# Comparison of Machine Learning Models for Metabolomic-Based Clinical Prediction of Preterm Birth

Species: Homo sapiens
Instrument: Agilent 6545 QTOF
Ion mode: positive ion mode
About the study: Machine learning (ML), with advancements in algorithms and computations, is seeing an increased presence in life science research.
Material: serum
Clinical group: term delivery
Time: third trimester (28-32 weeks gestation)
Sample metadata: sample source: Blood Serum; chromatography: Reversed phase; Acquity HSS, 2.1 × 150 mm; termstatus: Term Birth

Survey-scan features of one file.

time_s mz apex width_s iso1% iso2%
359 209.078 4.8e2 4 - -
359 277.140 3.6e2 14 - -
360 243.156 1.1e3 5 - -
360 509.273 4.3e2 2 - -
360 144.138 5.7e2 3 - -
360 158.002 5.1e2 84 - -
360 325.169 9.7e2 3 - -
361 214.916 3.0e2 2 - -
361 295.150 7.4e2 6 - -
361 110.008 2.8e2 3 - -
362 346.195 4.1e2 5 - -
362 280.019 4.0e2 3 - -
362 239.028 3.5e2 2 - -
362 669.401 3.2e2 4 - -
362 149.023 9.1e2 3 - -
363 181.122 5.0e2 3 - -
363 231.907 3.1e2 5 - -
363 70.991 2.6e2 6 - -
364 237.108 3.3e2 3 - -
364 214.917 3.2e2 4 - -
365 261.108 6.1e2 5 - -
365 464.289 3.5e2 9 - -
365 309.129 6.4e2 4 - -
365 223.093 3.7e2 2 - -
365 267.119 3.0e2 5 - -
365 229.143 6.5e2 4 - -
365 368.208 4.2e2 7 - -
366 943.988 4.9e2 76 - -
366 236.125 4.2e2 2 - -
366 239.161 6.8e2 6 - -
366 317.192 3.0e2 2 - -
366 251.124 8.7e2 5 - -
367 507.312 1.4e3 9 30 -
367 90.008 2.9e2 2 - -
367 283.151 9.8e2 4 - -
367 315.156 6.1e2 5 - -
367 390.221 3.6e2 8 - -
367 244.025 2.8e2 2 - -
368 178.086 1.0e3 4 - -
368 271.150 5.5e2 3 - -
